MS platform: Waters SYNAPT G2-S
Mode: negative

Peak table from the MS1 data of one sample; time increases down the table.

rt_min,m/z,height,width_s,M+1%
0.76,238.890,1.9e3,20,-
0.76,143.035,1.4e3,12,-
0.76,159.030,1.3e3,24,-
0.76,145.063,7.5e2,33,-
0.85,190.018,1.6e3,17,-
0.85,119.035,1.5e3,17,-
0.85,130.051,1.1e3,25,-
0.85,145.015,7.3e2,13,-
0.85,189.004,5.7e2,37,-
0.91,134.895,1.8e3,20,-
0.91,153.030,1.3e3,12,-
0.91,254.856,7.5e2,20,-
0.91,202.073,6.9e2,25,-
0.91,142.052,6.5e2,25,-
0.99,421.002,2.0e3,15,-
0.99,270.960,1.2e3,20,-
0.99,151.887,1.1e3,15,-
0.99,270.829,7.8e2,20,-
0.99,253.919,6.8e2,20,-
0.99,152.895,6.2e2,17,-
0.99,168.890,5.9e2,20,-
0.99,196.885,4.3e2,17,-
1.04,213.001,1.3e3,17,-
1.04,552.094,1.2e3,17,-
1.04,199.941,1.1e3,20,-
1.04,280.991,9.0e2,37,-
1.04,151.026,8.9e2,28,-
1.04,409.043,6.9e2,17,-
1.04,162.056,2.7e2,20,-
1.10,253.000,6.4e2,17,-
1.10,291.017,6.2e2,15,-
1.10,180.913,5.0e2,40,-
1.10,314.941,4.2e2,28,-
1.10,463.102,3.9e2,20,-
1.18,329.087,1.9e3,23,26
1.18,406.074,6.7e2,20,-
1.18,423.005,2.8e2,21,-
1.24,382.100,1.9e3,48,-
1.24,117.019,1.7e3,17,-
1.24,215.001,1.4e3,13,-
1.24,257.077,1.4e3,12,-
1.24,245.114,1.1e3,20,-
1.24,267.096,9.6e2,17,-
1.24,463.018,8.2e2,28,-
1.24,157.014,7.3e2,21,-
1.24,155.058,6.8e2,17,-
1.24,234.001,6.3e2,21,-
1.32,289.055,1.8e3,32,-
1.32,108.020,1.3e3,25,-
1.32,394.134,9.2e2,25,-
1.32,115.004,8.1e2,12,-
1.32,229.119,5.5e2,23,-
1.38,168.030,1.5e3,25,-
1.38,198.041,1.3e3,20,-
1.38,350.108,1.2e3,20,-
1.38,258.043,1.0e3,17,-
1.38,124.040,6.3e2,17,-
1.38,323.038,6.1e2,20,-
1.38,219.845,5.6e2,20,-
1.46,424.036,1.7e3,15,-
1.46,344.039,1.2e3,20,-
1.46,159.066,1.2e3,20,-
1.46,152.072,8.2e2,20,-
1.46,210.040,4.0e2,25,-
1.51,108.045,1.6e3,16,-
1.51,102.056,1.6e3,12,-
1.51,103.040,9.9e2,12,-
1.51,212.055,7.9e2,25,-
1.51,135.031,7.8e2,20,-
1.51,259.082,5.4e2,33,-
1.51,401.071,5.3e2,20,-
1.51,186.929,5.1e2,35,-
1.51,212.002,3.7e2,20,-
1.57,341.048,1.8e3,20,-
1.57,317.051,1.2e3,23,-
1.57,423.077,1.1e3,20,-
1.57,174.955,8.9e2,20,-
1.57,145.931,7.0e2,32,-
1.57,253.009,4.5e2,16,-
1.65,364.086,1.5e3,20,-
1.65,462.032,1.4e3,12,-
1.65,409.061,8.4e2,12,-
1.71,203.997,1.8e3,13,-
1.71,141.019,1.5e3,17,-
1.71,299.034,1.4e3,21,-
1.71,265.092,1.2e3,25,-
1.71,353.145,8.3e2,28,-
1.79,393.066,1.8e3,20,-
1.85,445.097,2.0e3,13,-
1.85,218.013,1.4e3,42,-
1.85,264.090,1.3e3,17,-
1.85,391.124,1.2e3,34,-
1.85,213.088,1.0e3,21,-
1.85,175.061,9.1e2,13,-
1.85,417.102,8.6e2,29,-
1.93,387.092,1.6e3,25,-
1.93,366.083,1.0e3,20,-
1.99,233.102,1.7e3,20,-
1.99,355.063,1.7e3,20,-
1.99,376.066,1.6e3,20,-
1.99,274.986,1.2e3,25,-
2.05,241.070,7.4e2,25,-
2.13,417.138,1.8e3,46,-
2.19,347.044,2.0e3,24,-
2.19,291.054,1.7e3,21,-
2.19,253.072,1.3e3,42,-
2.27,333.118,1.6e3,20,-
2.27,397.076,1.4e3,46,-
2.27,479.117,1.2e3,29,-
2.27,315.017,1.1e3,79,-
2.27,345.118,1.1e3,74,-
2.33,355.049,1.1e3,29,-
2.33,306.102,9.4e2,29,-
2.41,425.107,1.9e3,34,-
2.41,299.022,1.8e3,29,-
2.41,441.139,1.6e3,37,-
2.41,419.155,1.6e3,58,-
2.41,161.024,1.5e3,34,-
2.41,381.081,1.2e3,37,-
2.47,437.107,1.7e3,53,-
2.47,409.152,1.7e3,20,-
2.47,235.061,1.6e3,29,-
2.47,443.156,1.2e3,20,-
2.53,257.103,1.3e3,37,-
2.53,337.093,1.2e3,29,-
2.53,411.127,8.0e2,29,-
2.53,219.065,5.8e2,29,-
2.61,114.028,1.8e3,63,-
2.61,343.048,1.6e3,34,-
2.61,427.160,1.4e3,45,-
2.61,146.062,1.1e3,44,-
2.61,449.109,7.4e2,29,-
2.67,205.050,1.6e3,17,-
2.67,307.139,1.4e3,22,-
2.67,445.206,1.2e3,20,-
2.67,377.083,6.5e2,45,-
2.75,363.128,1.9e3,17,-
2.75,381.119,1.8e3,29,-
2.89,297.006,1.1e3,20,-
3.01,384.076,1.5e3,45,-
3.01,549.160,1.5e3,28,-
3.01,269.012,7.9e2,42,-
3.09,241.108,1.9e3,28,-
3.09,403.196,1.4e3,17,-
3.09,315.181,1.3e3,25,-
3.09,179.035,8.6e2,25,-
3.09,467.154,7.1e2,37,-
3.09,223.097,5.8e2,65,-
3.09,417.175,3.9e2,33,-
3.15,205.050,1.6e3,12,-
3.15,461.107,1.0e3,25,-
3.15,371.133,1.0e3,21,-
3.15,445.207,9.3e2,24,-
3.15,246.038,8.6e2,28,-
3.15,325.038,6.5e2,45,-
3.23,393.118,1.9e3,17,-
3.23,289.165,1.9e3,17,-
3.23,523.218,1.8e3,17,-
3.23,435.093,1.7e3,20,-
3.23,427.143,1.6e3,28,-
3.23,299.023,1.6e3,21,-
3.23,333.192,1.5e3,24,-
3.23,203.129,1.5e3,25,-
3.23,273.170,1.3e3,21,-
3.23,271.028,1.2e3,20,-
3.23,346.131,1.0e3,32,-
3.23,134.061,9.6e2,41,-
3.23,289.039,8.9e2,28,-
3.23,417.083,8.5e2,20,-
3.23,303.054,7.7e2,25,-
3.23,419.191,5.0e2,21,-
3.29,451.123,1.9e3,20,-
3.29,399.148,1.9e3,20,-
3.29,409.113,1.5e3,28,-
3.29,191.071,1.2e3,12,-
3.29,483.145,8.5e2,28,-
3.29,369.062,8.3e2,25,-
3.29,111.009,6.5e2,53,-
3.37,355.048,1.6e3,24,-
3.37,255.124,1.5e3,33,-
3.37,251.090,1.4e3,28,-
3.37,307.116,1.4e3,28,-
3.37,253.144,9.2e2,57,-
3.37,291.086,8.8e2,41,-
3.37,391.140,7.8e2,28,-
3.37,305.102,6.4e2,32,-
3.37,331.087,5.0e2,28,-
3.37,257.140,4.8e2,28,-
3.42,333.064,1.4e3,28,-
3.42,429.212,1.2e3,48,-
3.42,471.183,1.1e3,37,-
3.42,521.200,1.1e3,25,-
3.42,315.055,8.1e2,28,-
3.42,331.117,7.7e2,37,-
3.42,419.096,6.9e2,57,-
3.42,233.082,5.1e2,48,-
3.42,297.134,4.9e2,20,-
3.42,327.143,4.6e2,48,-
3.48,403.195,1.6e3,15,-
3.48,349.091,1.6e3,20,-
3.48,313.038,1.6e3,48,-
3.48,371.096,1.6e3,24,-
3.48,494.165,9.2e2,40,-
3.56,385.186,1.7e3,32,-
3.56,425.181,1.1e3,17,-
3.56,407.063,9.0e2,24,-
3.56,277.071,8.0e2,28,-
3.56,291.124,6.3e2,20,-
3.56,331.176,4.8e2,48,-
3.62,297.170,1.5e3,24,-
3.62,394.096,9.9e2,25,-
3.62,403.233,8.5e2,28,-
3.62,311.021,6.9e2,17,-
3.62,429.048,5.1e2,17,-
3.62,430.178,3.6e2,25,-
3.70,297.098,1.4e3,17,-
3.70,387.108,7.7e2,24,-
3.70,455.189,5.1e2,40,-
3.70,493.206,4.4e2,53,-
3.76,253.106,1.7e3,20,-
3.76,171.103,1.3e3,20,-
3.76,407.191,1.1e3,65,-
3.76,181.123,6.4e2,45,-
3.76,333.133,4.6e2,68,-
3.76,493.168,3.0e2,40,-
3.76,527.118,2.4e2,20,-
3.84,229.144,1.7e3,20,-
3.84,339.018,1.1e3,20,-
3.84,497.107,7.8e2,24,-
3.84,449.021,7.4e2,28,-
3.84,293.102,5.8e2,44,-
3.90,267.123,1.8e3,48,-
3.90,377.144,1.7e3,20,-
3.90,266.107,1.0e3,15,-
3.90,407.135,7.0e2,37,-
3.90,475.123,6.6e2,20,-
3.90,421.072,6.5e2,33,-
3.90,389.181,6.4e2,28,-
3.90,457.208,3.0e2,15,-
3.95,183.102,1.9e3,15,-
3.95,427.152,1.5e3,24,-
3.95,448.129,1.5e3,28,-
3.95,271.118,1.1e3,25,-
3.95,433.112,6.6e2,25,-
3.95,327.054,6.0e2,93,-
4.03,403.102,9.0e2,24,-
4.03,423.127,6.5e2,73,-
4.03,291.121,5.3e2,40,-
4.03,186.929,3.5e2,24,-
4.09,257.101,1.4e3,25,-
4.09,450.206,1.3e3,33,-
4.09,242.996,1.2e3,25,-
4.09,311.022,6.0e2,28,-
4.09,397.149,5.8e2,32,-
4.17,537.195,1.5e3,25,-
4.17,528.116,1.5e3,21,-
4.17,271.028,1.1e3,12,-
4.17,347.073,9.4e2,28,-
4.17,217.087,6.2e2,28,-
4.17,532.175,6.1e2,32,-
4.17,369.065,6.0e2,25,-
4.17,505.133,5.9e2,45,-
4.17,525.270,5.3e2,33,-
4.17,409.059,5.0e2,81,-
4.17,249.076,3.6e2,20,-
4.17,194.905,3.0e2,35,-
4.23,353.033,1.8e3,12,-
4.23,469.167,1.6e3,28,-
4.23,471.185,1.3e3,37,-
4.23,287.022,9.2e2,25,-
4.23,413.217,9.2e2,28,-
4.23,343.138,7.7e2,28,-
4.23,279.084,4.7e2,23,-
4.23,491.150,4.4e2,23,-
4.31,539.248,1.8e3,37,26
4.31,259.028,1.8e3,15,-
4.31,495.182,1.6e3,17,-
4.31,519.148,1.6e3,15,-
4.31,313.165,1.5e3,24,-
4.31,411.201,1.3e3,20,-
4.31,455.188,1.1e3,20,-
4.31,373.098,9.3e2,23,-
4.31,197.118,8.4e2,37,-
4.31,431.063,3.8e2,17,-
4.37,445.189,1.7e3,12,-
4.37,521.163,1.3e3,28,-
4.37,281.102,1.3e3,20,-
4.37,180.972,9.1e2,17,-
4.37,317.102,3.5e2,33,-
4.37,463.122,2.9e2,48,-
4.37,371.899,2.8e2,57,-
4.42,265.106,1.7e3,20,-
4.42,439.158,1.5e3,20,-
4.42,201.055,1.1e3,28,-
4.42,255.123,9.8e2,45,-
4.42,277.105,7.4e2,37,-
4.42,441.137,7.4e2,50,-
4.50,399.128,1.4e3,17,-
4.50,473.109,1.4e3,17,-
4.50,315.179,1.0e3,33,-
4.50,335.146,6.1e2,41,-
4.50,317.196,6.0e2,48,-
4.50,359.119,4.2e2,21,-
4.50,437.142,3.4e2,25,-
4.56,549.115,1.4e3,32,-
4.56,411.127,1.1e3,50,-
4.56,135.045,1.1e3,24,-
4.64,493.206,1.7e3,20,-
4.64,209.118,1.7e3,33,-
4.64,285.079,1.6e3,17,-
4.64,295.116,1.5e3,37,-
4.64,495.144,1.2e3,25,-
4.64,200.100,1.2e3,36,-
4.64,541.262,1.0e3,33,56
4.64,457.168,6.4e2,17,-
4.64,199.134,4.3e2,21,-
4.64,555.242,3.2e2,33,-
4.70,449.106,9.8e2,15,-
4.70,563.132,7.0e2,17,-
4.70,307.029,6.9e2,20,-
4.70,103.003,5.2e2,25,-
4.78,313.037,1.9e3,15,-
4.78,341.033,1.2e3,12,-
4.78,137.061,1.2e3,12,-
4.78,269.100,9.7e2,33,-
4.78,186.929,3.8e2,61,-
4.84,282.990,1.3e3,40,-
4.84,329.101,8.6e2,56,-
4.84,409.094,8.1e2,20,-
4.84,333.190,4.0e2,36,-
4.84,235.095,3.7e2,44,-
4.84,297.130,2.8e2,33,-
4.84,365.159,2.7e2,32,-
4.90,393.238,1.8e3,15,-
4.90,183.103,1.1e3,20,-
4.90,341.196,9.8e2,23,-
4.90,217.049,8.3e2,28,-
4.90,289.885,6.9e2,165,-
4.90,207.065,4.6e2,23,-
4.90,146.935,3.5e2,60,-
4.90,395.042,3.4e2,36,-
4.90,317.879,3.1e2,63,-
4.90,186.939,2.5e2,23,-
4.98,249.032,1.8e3,13,-
4.98,306.136,8.4e2,25,-
4.98,328.118,7.6e2,20,-
4.98,533.163,5.2e2,25,-
4.98,483.185,3.0e2,25,-
4.98,304.974,2.6e2,65,-
4.98,211.907,2.3e2,40,-
5.03,211.133,1.8e3,21,-
5.03,535.213,1.6e3,20,-
5.03,335.076,1.2e3,25,-
5.03,347.206,1.2e3,40,-
5.03,523.139,1.1e3,21,-
5.03,453.173,1.0e3,21,-
5.03,242.943,9.0e2,60,-
5.03,151.923,8.2e2,105,-
5.03,254.925,4.7e2,60,-
5.03,495.183,2.6e2,23,-
5.03,448.188,2.5e2,32,-
5.11,327.075,1.9e3,25,-
5.11,225.113,1.8e3,16,-
5.11,493.167,1.7e3,28,-
5.11,387.237,1.1e3,35,-
5.11,239.128,7.4e2,16,-
5.11,181.992,2.7e2,20,-
5.11,158.978,2.6e2,49,-
5.17,130.966,1.4e3,161,-
5.17,263.129,7.3e2,23,-
5.17,165.042,2.5e2,36,-
5.17,102.970,2.0e2,36,-
5.25,226.017,1.7e3,15,-
5.25,357.057,1.0e3,53,-
5.25,445.172,7.8e2,12,-
5.25,243.879,6.0e2,76,-
5.25,407.848,3.3e2,43,-
5.25,149.907,2.8e2,48,-
5.31,447.223,1.1e3,20,-
5.31,521.164,9.1e2,45,-
5.31,471.145,7.1e2,23,-
5.31,339.017,6.3e2,15,-
5.31,297.135,4.5e2,28,-
5.31,467.156,3.8e2,20,-
5.31,397.857,3.2e2,65,-
5.31,479.113,1.9e2,36,-
5.31,297.898,1.7e2,33,-
5.36,507.148,1.7e3,36,-
5.36,248.960,1.5e3,52,-
5.36,316.947,8.5e2,72,-
5.36,180.973,8.4e2,61,-
5.36,503.149,8.1e2,16,-
5.36,310.075,7.7e2,20,-
5.36,207.931,4.3e2,138,-
5.36,304.913,3.1e2,56,-
5.44,101.941,1.1e3,142,-
5.44,195.913,9.1e2,68,-
5.44,273.045,7.6e2,16,-
5.44,320.154,7.4e2,32,-
5.44,146.961,6.9e2,153,-
